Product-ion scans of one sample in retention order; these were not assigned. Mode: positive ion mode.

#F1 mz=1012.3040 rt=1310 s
strong (>30%): 996.165
medium (5-30%): 892.132 908.082 803.983 995.323 980.180 429.172
weak (<5%): 963.082 907.462 503.185 355.131 891.038 803.047

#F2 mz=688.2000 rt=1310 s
strong (>30%): 343.015 361.026 357.068 149.045 362.026 344.016 221.084 342.018 360.029 431.087 223.080 359.032 345.013 341.017 358.068 363.024 225.043
medium (5-30%): 356.070 227.039 151.041 433.085 432.087

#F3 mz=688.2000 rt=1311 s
strong (>30%): 431.093 433.078 432.101
medium (5-30%): 430.113 357.075 429.104 343.033 358.080 359.073 356.053 355.085 344.050 345.083 342.048
weak (<5%): 341.048 361.059 433.705 449.261 655.262 362.107 223.144 221.100

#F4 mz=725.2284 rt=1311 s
strong (>30%): 707.718 681.711 626.681 601.713
medium (5-30%): 563.010 706.794 665.372 627.735 542.923 595.564 667.393 421.285 637.403 435.332 587.733 621.272 689.661 221.010 441.107 669.452 307.351 711.973

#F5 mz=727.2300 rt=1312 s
strong (>30%): 667.571 708.840 709.796 710.599 555.298 668.675 666.947 365.400 457.361 392.269 313.290 670.131 427.267 713.796 311.158 585.497
medium (5-30%): 507.503 699.691 447.118 441.379 641.659 465.474

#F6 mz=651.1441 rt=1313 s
strong (>30%): 489.059 221.048 355.160 429.279 633.627 632.737 521.441 563.155 609.043
medium (5-30%): 277.095 295.314 593.397 607.343 590.826 591.511 239.198 519.445 595.533 493.508 233.177 641.899 404.465

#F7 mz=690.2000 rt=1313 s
strong (>30%): 345.013 343.015 363.024 361.027 362.027 344.016 359.065 357.067 358.068 223.081 149.045 227.040 433.084 346.013 151.042 364.024 221.084 342.018 287.006
medium (5-30%): 222.085 360.032 432.085

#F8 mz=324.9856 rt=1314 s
strong (>30%): 307.241 265.148
medium (5-30%): 209.175 279.270 289.230 293.142 310.049 219.190 213.068 109.148 181.203 297.226 290.936 135.081 167.002 239.270 208.104 95.027 283.012 267.204 195.221 149.195

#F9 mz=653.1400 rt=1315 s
strong (>30%): 341.326 635.741 491.167 369.337 565.247
medium (5-30%): 634.983 465.326 225.075 170.929 595.488 269.256 597.578 523.393 559.576 203.226 357.049 199.013 307.244 145.141 295.347 355.143 636.507

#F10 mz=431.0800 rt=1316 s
strong (>30%): 361.026 343.016 149.045
medium (5-30%): 342.019 360.029 341.017 359.029 151.042 326.985 167.056 147.066 225.043 150.043
weak (<5%): 227.039 344.994 311.294 324.986

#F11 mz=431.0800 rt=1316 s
strong (>30%): 343.052
medium (5-30%): 342.085 361.010 341.049
weak (<5%): 360.132 359.063

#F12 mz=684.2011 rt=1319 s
strong (>30%): 359.029 341.018 355.070 221.084 429.089 149.045 225.043
medium (5-30%): 285.010 281.051 299.062 239.095 400.985 475.003 266.999 207.032 223.064 418.996 147.066
weak (<5%): 167.055 415.036 489.056 324.986

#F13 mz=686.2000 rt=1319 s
strong (>30%): 359.029 361.026 343.016 341.017 357.068 221.084 355.070 149.045 342.018 431.088 225.043 360.029 356.071
medium (5-30%): 239.095 429.088 285.010 223.080 402.983 281.052 299.062 222.085 477.004

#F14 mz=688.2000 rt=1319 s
strong (>30%): 343.015 361.026 357.067 363.024 221.085 149.045 344.016 431.087 345.014 362.026 223.081 342.017 433.088 360.030 359.032 341.016 225.043 358.067
medium (5-30%): 359.058 356.070 227.040 151.041

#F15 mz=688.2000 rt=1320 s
strong (>30%): 431.116 433.125 432.149
medium (5-30%): 430.174 357.176 359.178 429.149 343.085 358.203 355.162
weak (<5%): 341.193 342.146 344.109 345.148 655.266 356.210 671.086 449.196 361.140 362.965 447.160 221.173

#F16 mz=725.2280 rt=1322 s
strong (>30%): 601.586
medium (5-30%): 707.629 681.619 637.316 682.581 666.785 665.642 626.629 706.730 563.131 579.722 595.255 468.419 627.728 221.139
weak (<5%): 708.706 483.464 466.268 325.318 453.440 577.777 551.704

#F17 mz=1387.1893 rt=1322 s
strong (>30%): 1263.286 1337.283 1249.239 1353.274 1248.570
medium (5-30%): 1161.210 1262.426 1235.186 1265.217 1175.215 1323.237 1336.304 1264.512 1147.192 1191.260 1247.281 1281.396 1073.161 1352.599 1174.446 1280.611 1371.068

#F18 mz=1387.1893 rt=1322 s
strong (>30%): 1262.278 1336.137 1248.140 1351.991
medium (5-30%): 1264.243 1160.187 1234.181 1247.313 1322.249 1174.240 1261.293 1280.130 1146.019 1334.928 1159.144 1190.183 1338.209 834.779
weak (<5%): 1072.057 1354.318 1086.049 1321.499

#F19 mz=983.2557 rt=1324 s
strong (>30%): 355.069 281.051 357.067 285.010 359.026 299.061 341.017 356.070
medium (5-30%): 343.016 223.064 225.042 360.030 300.063 342.017 283.050 361.026 287.011 266.997 164.958 355.213 412.504 645.099

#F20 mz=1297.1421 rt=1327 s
strong (>30%): 1263.015 1249.011
medium (5-30%): 1175.084 1265.111
weak (<5%): 1161.000 1281.144 1264.144 1191.167 1174.205

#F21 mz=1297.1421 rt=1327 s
strong (>30%): 1262.042
medium (5-30%): 1248.091 1174.104 1264.043
weak (<5%): 1262.904 1280.160 1173.226 1160.072 1190.077

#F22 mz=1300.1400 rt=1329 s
strong (>30%): 1265.063
medium (5-30%): 1251.104 1177.117 1267.023
weak (<5%): 1176.159 1162.974 1250.004 1210.090 1282.881 1193.003

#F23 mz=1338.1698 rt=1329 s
strong (>30%): 1251.256 1177.257 862.961 1089.208 787.771 811.854
medium (5-30%): 1162.944 1250.246 1110.026 1321.033 1087.276 785.768 1147.028 1120.947 1116.955 1001.222 1280.286 1159.998 417.835 876.929 787.105 1249.208

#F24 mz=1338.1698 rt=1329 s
strong (>30%): 1250.181 1248.159 1176.230 811.853 781.713
medium (5-30%): 810.542 1279.088 1302.227 1026.318 622.474 404.705 748.444 1162.290 686.291 819.859 999.733 998.114 834.702 788.836 895.850 716.414 801.731

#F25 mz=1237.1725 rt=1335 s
strong (>30%): 1203.117 1189.081 1101.141
medium (5-30%): 1115.163 1205.186 1221.321 1027.136 1100.257 1114.468 1131.166 1013.129
weak (<5%): 1204.225 1220.655 1189.849 1026.431 1113.546 1099.250 1201.826 967.005

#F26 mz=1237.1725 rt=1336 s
strong (>30%): 1188.040 1202.234 1099.961
medium (5-30%): 1114.205 1204.175 1220.071 1201.542 1026.153 1203.429 1113.303 1012.107
weak (<5%): 1130.041 1025.132 1188.809

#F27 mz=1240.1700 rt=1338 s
strong (>30%): 1191.166 1205.225 1103.132 1117.183 1207.059
medium (5-30%): 1204.596 1223.253 1190.356 1102.134 1029.069 1116.443 1101.106 1015.145
weak (<5%): 1115.436 1222.413 1028.226 1133.141 1027.062 1014.358

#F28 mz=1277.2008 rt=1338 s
strong (>30%): 811.794 810.874 1190.173 1260.760 1116.083 1218.281 1125.708 1189.309 1188.339 547.580 830.375 1086.256 827.783 1169.273 1220.753 1129.636 913.705 1174.272
medium (5-30%): 814.538 782.106 1102.136 861.488

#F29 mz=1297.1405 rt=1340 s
strong (>30%): 1263.367 1175.197
medium (5-30%): 1249.228 1265.127 1262.647 1281.061 1174.178
weak (<5%): 1161.295 1087.232 1177.006

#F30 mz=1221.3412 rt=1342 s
strong (>30%): 1186.366 429.131 1185.136 281.163 504.272 503.181
medium (5-30%): 355.157 1183.819 1137.025 1161.408 446.121 430.175 1170.416 964.302 356.086 295.174 415.139 265.078 652.031 906.697 577.311 811.637

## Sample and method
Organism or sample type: Homo sapiens
Mass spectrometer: LTQ Orbitrap Velos
This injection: extract: chloroform/methanol lipid phase (MPLEx); material: hepatocarcinoma cell line cells; method: lipidomics LC-MS/MS positive mode, LTQ Orbitrap Velos; treatment: mock infection (no virus); time: 8 h
Study: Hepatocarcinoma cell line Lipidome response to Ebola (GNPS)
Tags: omics, lipidomics, Ebola
MassIVE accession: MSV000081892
